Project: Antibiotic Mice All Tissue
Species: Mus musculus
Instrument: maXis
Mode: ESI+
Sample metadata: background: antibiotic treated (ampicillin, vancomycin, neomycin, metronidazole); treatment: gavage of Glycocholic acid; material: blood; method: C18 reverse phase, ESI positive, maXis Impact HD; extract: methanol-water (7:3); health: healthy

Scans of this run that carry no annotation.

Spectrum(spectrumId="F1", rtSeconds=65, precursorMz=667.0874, mass_to_charge=[622.0276, 623.0352, 540.0195, 275.0627], rel=[100, 31, 13, 8])

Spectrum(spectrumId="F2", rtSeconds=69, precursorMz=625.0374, mass_to_charge=[622.0300, 623.0324, 540.0065, 477.9904, 558.0151, 475.9941, 393.9705, 455.9866], rel=[100, 30, 15, 6, 5, 4, 3, 3])

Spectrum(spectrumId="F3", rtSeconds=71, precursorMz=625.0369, mass_to_charge=[622.0286, 623.0330, 540.0055, 477.9886, 558.0176, 393.9696, 455.9906, 415.9732], rel=[100, 27, 14, 5, 4, 4, 3, 3])

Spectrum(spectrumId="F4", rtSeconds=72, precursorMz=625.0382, mass_to_charge=[622.0295, 623.0344, 540.0067, 477.9911, 558.0178, 475.9869, 541.0096], rel=[100, 25, 16, 6, 4, 3, 3])

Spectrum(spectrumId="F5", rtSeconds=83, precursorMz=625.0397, mass_to_charge=[622.0273, 623.0305, 540.0066, 477.9879, 475.9944, 558.0170, 393.9706, 541.0115], rel=[100, 24, 15, 5, 4, 4, 3, 3])

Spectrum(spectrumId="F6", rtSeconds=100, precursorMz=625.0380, mass_to_charge=[622.0311, 623.0342, 540.0078, 477.9930, 558.0215, 541.0093, 475.9932, 393.9704], rel=[100, 28, 13, 6, 6, 5, 4, 3])

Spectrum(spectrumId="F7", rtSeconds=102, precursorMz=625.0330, mass_to_charge=[622.0291, 623.0316, 540.0063, 558.0173, 477.9920, 455.9915], rel=[100, 28, 12, 4, 4, 4])

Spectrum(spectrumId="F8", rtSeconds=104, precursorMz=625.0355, mass_to_charge=[622.0296, 623.0341, 540.0057, 558.0139, 477.9926, 475.9956], rel=[100, 26, 14, 6, 5, 4])

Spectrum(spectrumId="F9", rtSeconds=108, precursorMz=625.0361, mass_to_charge=[622.0290, 623.0314, 540.0054, 477.9900, 558.0183, 475.9988, 393.9707], rel=[100, 25, 16, 5, 4, 4, 4])

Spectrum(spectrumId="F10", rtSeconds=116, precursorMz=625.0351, mass_to_charge=[622.0287, 623.0314, 540.0071, 477.9896, 558.0154, 541.0104, 393.9701], rel=[100, 25, 15, 6, 5, 4, 3])

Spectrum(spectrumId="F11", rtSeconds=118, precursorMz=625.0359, mass_to_charge=[622.0291, 623.0319, 540.0068, 477.9895, 558.0173, 393.9704, 541.0121, 475.9902], rel=[100, 30, 15, 6, 6, 4, 3, 3])

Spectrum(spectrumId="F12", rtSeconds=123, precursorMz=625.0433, mass_to_charge=[622.0291, 623.0315, 540.0056, 477.9886, 541.0124, 558.0180, 455.9867, 475.9925], rel=[100, 28, 13, 6, 4, 4, 4, 3])

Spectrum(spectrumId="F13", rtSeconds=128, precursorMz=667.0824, mass_to_charge=[622.0286, 623.0424, 540.0020, 477.9913, 415.9657, 621.9187, 244.9535], rel=[100, 14, 10, 9, 6, 5, 5])

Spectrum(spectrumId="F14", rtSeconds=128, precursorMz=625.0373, mass_to_charge=[622.0289, 623.0311, 540.0057, 477.9895, 558.0175, 393.9688, 455.9894, 475.9941], rel=[100, 30, 13, 6, 6, 4, 3, 3])

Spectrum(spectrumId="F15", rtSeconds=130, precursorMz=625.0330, mass_to_charge=[622.0275, 623.0302, 540.0055, 477.9890, 558.0176, 393.9725, 475.9931], rel=[100, 28, 16, 8, 4, 4, 3])

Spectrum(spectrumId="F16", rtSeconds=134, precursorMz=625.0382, mass_to_charge=[622.0280, 623.0330, 540.0043, 558.0145, 477.9892, 393.9681, 455.9875, 475.9874], rel=[100, 27, 15, 6, 5, 5, 4, 3])

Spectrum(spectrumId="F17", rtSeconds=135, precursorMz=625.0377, mass_to_charge=[622.0290, 623.0303, 540.0071, 477.9851, 558.0165, 475.9940, 455.9853], rel=[100, 28, 11, 5, 5, 4, 3])

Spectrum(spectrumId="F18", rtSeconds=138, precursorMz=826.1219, mass_to_charge=[622.0273, 188.0696, 623.0246, 205.1018, 189.0751, 205.0619, 621.9312, 644.0043, 144.0627, 146.0515], rel=[100, 72, 25, 12, 6, 6, 4, 4, 4, 3])

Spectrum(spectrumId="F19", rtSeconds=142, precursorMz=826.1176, mass_to_charge=[622.0273, 188.0719, 205.0970, 623.0381, 189.0749, 206.1021, 146.0547], rel=[100, 52, 17, 15, 8, 7, 4])

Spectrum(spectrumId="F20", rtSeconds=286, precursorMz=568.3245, mass_to_charge=[184.0753, 104.1065, 185.0978, 173.1255, 153.0117, 568.3312, 155.0821, 318.9715, 147.0715, 184.1295, 186.0865, 136.0931, 347.2217, 475.6763, 463.1446, 183.0465, 212.1054, 334.0985, 410.1262, 419.1476], rel=[100, 18, 14, 10, 8, 8, 7, 6, 6, 6, 6, 6, 6, 5, 5, 5, 5, 5, 5, 5])

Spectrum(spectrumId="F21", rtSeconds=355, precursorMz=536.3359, mass_to_charge=[184.0720, 104.1045, 86.0945, 186.0804, 536.3306, 185.0768, 415.2357, 146.1040, 518.3412, 98.9821, 363.9692, 271.1163, 128.0214, 98.0586, 207.0493, 212.1356], rel=[100, 22, 13, 8, 8, 6, 5, 4, 4, 4, 4, 4, 4, 4, 4, 4])

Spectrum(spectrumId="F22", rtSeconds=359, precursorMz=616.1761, mass_to_charge=[616.1761, 557.1658, 558.1646, 614.1772, 184.0696, 559.1514, 97.0286, 253.1385, 175.0388, 213.0962, 121.0838, 223.9743, 556.1771, 189.0951, 199.1308, 154.0475, 183.0465], rel=[100, 42, 15, 7, 6, 3, 3, 3, 3, 3, 2, 2, 2, 2, 2, 2, 2])

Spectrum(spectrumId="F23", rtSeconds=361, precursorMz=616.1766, mass_to_charge=[616.1781, 557.1628, 558.1662, 614.1856, 559.1616, 184.0695, 498.1510, 555.1614, 311.2589, 543.1550, 437.1963], rel=[100, 52, 14, 8, 6, 4, 3, 3, 2, 2, 2])

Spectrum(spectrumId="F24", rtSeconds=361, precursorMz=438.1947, mass_to_charge=[438.1957, 184.0760, 240.1262, 303.0833, 303.1335, 340.0967], rel=[100, 52, 49, 43, 36, 34])

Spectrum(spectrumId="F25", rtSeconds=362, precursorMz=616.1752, mass_to_charge=[616.1763, 557.1621, 558.1652, 614.1841, 555.1731, 559.1708, 498.1505, 556.1808], rel=[100, 70, 23, 6, 5, 5, 5, 2])

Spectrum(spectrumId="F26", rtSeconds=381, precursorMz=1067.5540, mass_to_charge=[520.3386, 184.0724, 546.2811, 522.2888, 521.3377, 361.2735, 337.2769, 547.2885, 106.0481, 523.2856, 528.2673, 504.2646, 155.0059, 362.2729, 366.1403, 385.2717, 441.2505, 260.0532, 203.1549, 374.2581, 502.2796, 287.2393], rel=[100, 74, 41, 41, 29, 20, 16, 16, 10, 9, 9, 8, 7, 7, 7, 6, 5, 5, 5, 5, 5, 5])

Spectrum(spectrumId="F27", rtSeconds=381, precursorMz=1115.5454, mass_to_charge=[570.2820, 546.2866, 568.2648, 184.0718, 385.2800, 361.2720, 571.2856, 106.0510, 547.2900, 569.2699, 542.3327, 441.2370, 552.2650, 173.0204, 520.3470, 260.0511, 311.2386, 386.2731, 572.2906, 269.2222, 543.3342, 553.2822], rel=[100, 69, 61, 29, 28, 27, 19, 17, 17, 17, 16, 15, 13, 13, 10, 9, 9, 9, 8, 7, 7, 7])

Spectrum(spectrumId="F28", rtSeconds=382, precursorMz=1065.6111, mass_to_charge=[520.3381, 184.0732, 521.3421, 522.3425, 542.3276, 185.0748, 546.2895, 1063.6576, 543.3134, 522.2770, 544.3276, 337.2742], rel=[100, 78, 21, 7, 7, 6, 4, 4, 4, 4, 3, 3])

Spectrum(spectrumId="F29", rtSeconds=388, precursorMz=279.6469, mass_to_charge=[184.0722, 104.1071, 228.9781, 124.9963, 162.9447, 216.9775, 198.9678, 180.9543, 185.0733, 136.9264, 163.0132, 154.9412, 172.9504, 93.0688, 244.0229, 240.0984, 149.0080, 112.9904, 130.9995, 184.0198, 190.9624, 192.9562], rel=[100, 38, 22, 20, 20, 20, 20, 14, 13, 13, 13, 11, 10, 10, 10, 10, 10, 9, 8, 8, 7, 7])

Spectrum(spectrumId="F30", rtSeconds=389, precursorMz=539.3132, mass_to_charge=[483.2431, 104.1062, 184.0723, 146.9799, 337.2730, 86.0948, 105.1109, 502.3221, 500.2170, 509.7868, 484.2501, 328.2670, 104.0812, 439.1906, 202.0832], rel=[100, 67, 27, 15, 6, 6, 5, 5, 4, 4, 4, 3, 3, 3, 3])

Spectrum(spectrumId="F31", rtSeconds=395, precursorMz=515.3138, mass_to_charge=[459.2471, 146.9821, 313.2695, 104.1071, 184.0736, 86.0976, 240.0953, 460.2515, 181.0269, 452.2338, 314.2752, 478.2578, 449.2296, 350.1782, 332.2260, 239.2406, 95.0849, 359.1360, 359.1776], rel=[100, 73, 62, 21, 17, 15, 15, 15, 8, 7, 6, 5, 5, 5, 5, 5, 4, 4, 4])

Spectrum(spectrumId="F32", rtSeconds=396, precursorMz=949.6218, mass_to_charge=[496.3371, 184.0718, 497.3414, 410.2029, 122.0719, 608.2470, 793.4503, 478.3306, 138.0508, 342.1387, 258.1703, 185.1342, 565.1084, 159.0960, 299.0304], rel=[100, 97, 30, 10, 8, 8, 7, 6, 6, 6, 6, 6, 5, 5, 5])

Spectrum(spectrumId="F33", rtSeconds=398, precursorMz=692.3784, mass_to_charge=[184.0732, 207.9962, 133.0640, 183.1465, 390.3123, 232.1577, 129.0597, 530.2344, 152.0515, 188.0903, 331.0774, 488.9970, 180.0639, 186.0788, 107.0832, 131.0869, 358.3278, 173.0795, 209.1186, 252.1648], rel=[100, 12, 10, 9, 7, 7, 7, 6, 6, 6, 6, 6, 6, 6, 6, 6, 6, 5, 5, 5])

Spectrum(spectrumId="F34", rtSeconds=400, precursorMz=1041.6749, mass_to_charge=[496.3391, 546.3563, 1041.6881, 497.3422, 547.3594, 104.1061, 184.0728, 518.3217, 548.3635, 498.3525, 649.4537, 478.3236, 528.3389, 510.3581], rel=[100, 85, 40, 28, 23, 18, 17, 9, 6, 4, 4, 4, 3, 3])

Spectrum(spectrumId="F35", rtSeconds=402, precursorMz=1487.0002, mass_to_charge=[991.6689, 496.3452, 992.6804, 498.3389, 993.6751, 497.3417, 994.7070, 496.2762, 184.0792, 1005.6904], rel=[100, 56, 51, 14, 11, 10, 8, 6, 6, 5])

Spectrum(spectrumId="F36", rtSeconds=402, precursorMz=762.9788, mass_to_charge=[184.0726, 760.5829, 104.1086, 185.0752, 518.3262], rel=[100, 22, 20, 7, 6])

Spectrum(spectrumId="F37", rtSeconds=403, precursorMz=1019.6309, mass_to_charge=[496.3404, 184.0741, 522.3560, 497.3436, 104.1056, 1017.6859, 523.3612, 498.3560, 518.3062, 520.3239, 522.3082, 518.3315, 524.3723, 521.3436, 185.0787, 478.3319, 519.3216], rel=[100, 62, 41, 34, 15, 14, 12, 8, 5, 5, 4, 4, 4, 4, 3, 3, 3])

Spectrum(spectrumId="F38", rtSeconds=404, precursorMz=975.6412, mass_to_charge=[496.3406, 497.3413, 184.0728, 104.1061, 498.3409, 496.2824], rel=[100, 26, 11, 5, 3, 3])

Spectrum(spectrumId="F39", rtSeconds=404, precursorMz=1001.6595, mass_to_charge=[522.3535, 184.0718, 523.3583, 185.0752, 480.3076, 518.3135, 522.2899, 496.3304, 520.3357, 524.3804, 104.1046, 524.2669], rel=[100, 91, 32, 11, 7, 7, 6, 6, 6, 4, 4, 4])

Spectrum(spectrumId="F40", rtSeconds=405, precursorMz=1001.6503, mass_to_charge=[184.0713, 522.3563, 523.3666, 185.0767, 496.3622, 524.3687, 518.3314, 520.3250, 519.3212, 660.3766, 544.3368, 215.1393, 311.1515, 897.3491, 86.0986, 700.4121], rel=[100, 98, 28, 16, 10, 7, 7, 6, 6, 6, 6, 6, 5, 5, 5, 5])

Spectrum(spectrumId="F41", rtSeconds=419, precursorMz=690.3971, mass_to_charge=[184.0732, 367.2255, 185.0781, 349.2363, 325.2162, 343.2217, 95.0882, 341.3284, 159.0834, 175.1368, 577.0457, 300.0569, 165.0877, 368.2167, 367.1938, 509.3502, 184.0321, 631.3391], rel=[100, 23, 11, 7, 6, 5, 4, 4, 4, 4, 4, 4, 3, 3, 3, 3, 3, 3])

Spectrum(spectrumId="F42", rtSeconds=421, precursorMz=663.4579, mass_to_charge=[343.2233, 344.2266, 184.0732, 325.2127, 341.2065], rel=[100, 25, 17, 13, 4])

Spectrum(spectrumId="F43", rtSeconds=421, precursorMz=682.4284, mass_to_charge=[184.0725, 359.1906, 185.0796, 341.1789, 360.1831, 365.2041, 377.2055, 342.1908], rel=[100, 21, 13, 11, 8, 7, 5, 3])

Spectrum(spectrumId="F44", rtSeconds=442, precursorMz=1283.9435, mass_to_charge=[524.3688, 184.0737, 1283.9436, 1281.9352, 525.3704, 758.5746, 760.5833, 761.5999, 759.5710, 104.1070, 526.3820, 524.3210, 863.6779, 546.3618, 758.4445, 864.6911, 506.3468, 538.4014, 861.6684, 760.5183], rel=[100, 58, 54, 34, 30, 26, 25, 14, 10, 10, 9, 9, 7, 6, 5, 5, 5, 4, 4, 4])

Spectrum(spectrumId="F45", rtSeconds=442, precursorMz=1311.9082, mass_to_charge=[524.3680, 1311.9263, 525.3757, 1309.9572, 788.5380, 789.5411, 1047.7118, 184.0758, 786.5897, 787.6052, 104.1066, 1048.7551, 1049.7596, 524.3099, 1307.9562, 1047.8105, 1308.9910, 526.3721, 627.5067, 506.3576, 538.3875, 793.5934], rel=[100, 35, 31, 28, 26, 21, 20, 20, 20, 15, 10, 10, 9, 9, 8, 7, 7, 6, 6, 6, 5, 5])

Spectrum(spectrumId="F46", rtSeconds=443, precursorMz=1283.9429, mass_to_charge=[524.3710, 1283.9585, 184.0737, 525.3766, 1281.9308, 760.5807, 758.5616, 759.5751, 761.5814, 104.1060, 547.3503, 758.4381, 861.6449, 104.0826, 507.3553, 546.3511, 863.6808, 496.3569, 762.5482, 547.3036, 707.3346], rel=[100, 80, 48, 47, 46, 38, 36, 21, 21, 13, 6, 5, 5, 4, 4, 4, 4, 4, 4, 3, 3])

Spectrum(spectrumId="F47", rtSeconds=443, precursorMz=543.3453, mass_to_charge=[104.1071, 487.2770, 506.3582, 341.2996, 146.9807, 507.3580, 240.0987, 488.2843, 86.0942, 506.2871, 184.0770, 342.3042], rel=[100, 89, 12, 11, 6, 6, 6, 5, 5, 4, 4, 4])

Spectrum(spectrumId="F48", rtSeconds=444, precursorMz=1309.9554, mass_to_charge=[524.3724, 525.3677, 184.0715, 788.5440, 104.1049, 1307.9413, 1309.9684, 786.5902, 789.5500, 1047.7261, 547.3466, 787.5856, 788.6088, 546.3591, 734.5550, 787.6467, 761.5904, 1281.9380], rel=[100, 24, 22, 19, 16, 16, 11, 9, 8, 8, 7, 7, 7, 7, 6, 5, 4, 4])

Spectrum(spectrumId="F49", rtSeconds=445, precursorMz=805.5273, mass_to_charge=[184.0732, 478.3516, 477.3612, 803.5396, 546.3475, 185.0788, 104.1000, 527.3453, 546.3088, 60.0571, 623.4096, 233.1143, 237.2106, 349.1482], rel=[100, 12, 9, 8, 8, 7, 7, 6, 6, 6, 6, 5, 5, 5])

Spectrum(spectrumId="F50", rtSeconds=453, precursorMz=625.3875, mass_to_charge=[184.0729, 622.0289, 623.0267, 540.0030, 477.9902, 185.0770, 393.9717, 439.3392, 478.9973, 289.9409], rel=[100, 81, 30, 13, 6, 5, 4, 4, 4, 3])

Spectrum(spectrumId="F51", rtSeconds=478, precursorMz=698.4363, mass_to_charge=[184.0750, 146.9811, 515.3689, 640.3679, 639.3693, 339.2949, 185.0730, 293.2064, 698.4309, 341.3144, 151.1551, 654.4592], rel=[100, 13, 13, 12, 10, 9, 8, 5, 5, 5, 4, 4])

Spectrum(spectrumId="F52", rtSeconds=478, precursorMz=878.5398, mass_to_charge=[184.0722, 695.4885, 240.2388, 146.9847, 502.3131, 600.5068, 121.1054, 506.3567, 696.5081, 366.1630, 603.5559, 185.0844, 267.2767, 819.3965, 141.0937, 229.1076, 698.5070, 860.6258, 169.0645, 169.1286, 297.9585, 817.4979], rel=[100, 11, 7, 5, 5, 4, 4, 4, 4, 4, 4, 4, 4, 4, 4, 3, 3, 3, 3, 3, 3, 3])

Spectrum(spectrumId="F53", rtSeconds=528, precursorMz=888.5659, mass_to_charge=[184.0717, 628.5332, 185.0692, 627.5338, 203.1825, 341.3084, 888.5613, 853.5358, 121.1054, 823.5912, 213.1690, 618.3810, 186.0817, 616.3380, 780.5895, 165.1635, 744.3806, 145.0968, 231.2215, 870.5783, 133.0982, 130.0867], rel=[100, 19, 14, 13, 10, 10, 10, 8, 6, 6, 5, 5, 4, 4, 4, 4, 4, 4, 4, 4, 4, 4])

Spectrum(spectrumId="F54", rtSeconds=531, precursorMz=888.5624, mass_to_charge=[184.0740, 627.5413, 341.3066, 628.5349, 221.1547, 888.5496, 628.4849, 150.1056, 870.5574, 381.2106, 612.4964, 97.1014, 157.1062, 233.1266, 261.0332, 295.9799, 247.2465, 479.3458, 137.0981, 133.0973, 184.0249, 362.2710], rel=[100, 21, 15, 8, 5, 5, 4, 4, 4, 4, 4, 4, 4, 4, 4, 3, 3, 3, 3, 3, 3, 3])

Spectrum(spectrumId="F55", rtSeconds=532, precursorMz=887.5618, mass_to_charge=[184.0742, 627.5400, 341.3005, 283.9951, 185.0778, 267.9988, 629.5499, 833.3808, 852.5524, 395.3224, 285.9936, 628.5529, 93.0711, 343.3135, 159.1196, 287.1635, 342.3033, 628.4941, 184.0417, 627.4862, 672.4802, 98.9826], rel=[100, 15, 15, 7, 6, 6, 5, 4, 4, 4, 4, 4, 4, 3, 3, 3, 3, 3, 3, 3, 3, 3])

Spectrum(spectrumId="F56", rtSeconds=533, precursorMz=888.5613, mass_to_charge=[184.0737, 627.5362, 341.3058, 629.5323, 628.5537, 870.5291, 189.1721, 185.0592, 203.1802, 179.1429, 187.1517, 281.9746, 416.2366, 117.0671, 185.0784, 284.0010], rel=[100, 20, 12, 11, 8, 7, 7, 6, 6, 5, 5, 5, 5, 5, 5, 4])

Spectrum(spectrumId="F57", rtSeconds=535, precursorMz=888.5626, mass_to_charge=[184.0732, 627.5265, 341.3033, 185.0780, 628.5485, 203.1760, 888.5710, 342.3083, 324.9963, 625.4975, 627.4606, 267.2782, 104.1062, 140.0236, 885.5338, 165.1652, 309.3134, 283.0275, 293.9235, 421.2697, 629.5649, 239.2337], rel=[100, 33, 23, 20, 10, 8, 8, 8, 8, 7, 7, 6, 6, 5, 5, 5, 5, 5, 5, 5, 5, 5])

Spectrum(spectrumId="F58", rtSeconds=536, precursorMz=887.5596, mass_to_charge=[184.0733, 628.5353, 341.3005, 627.5298, 283.9975, 225.0159, 283.0245, 285.0026, 339.2881, 341.2619, 266.9774, 586.2556, 125.0022, 601.5037, 187.1474, 136.1136, 506.3602], rel=[100, 13, 12, 12, 7, 5, 5, 5, 5, 5, 5, 4, 4, 4, 4, 4, 4])

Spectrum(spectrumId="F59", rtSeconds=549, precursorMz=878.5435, mass_to_charge=[184.0729, 283.9969, 284.9977, 305.9795, 267.9994, 322.0124, 599.5059, 576.4916, 281.9865, 314.2783, 575.5098, 185.0739, 577.5167, 95.0827, 576.4456, 277.2168, 502.3502, 86.0952, 104.1056, 111.1179, 338.2690, 125.0017], rel=[100, 54, 21, 17, 17, 13, 10, 8, 8, 7, 7, 6, 6, 6, 5, 5, 5, 5, 5, 5, 5, 5])

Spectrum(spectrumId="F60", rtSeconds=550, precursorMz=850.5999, mass_to_charge=[184.0729, 284.0061, 268.0032, 185.0745, 522.3472, 521.3578, 384.2443, 293.2157, 120.0895, 575.4992, 104.1089, 204.0372, 86.0595, 189.1164, 229.1381, 247.1134, 275.1953, 505.3618, 265.1193, 173.1171, 186.0777, 322.0145], rel=[100, 14, 12, 9, 8, 7, 7, 7, 6, 6, 6, 6, 5, 5, 5, 5, 5, 5, 5, 5, 4, 4])
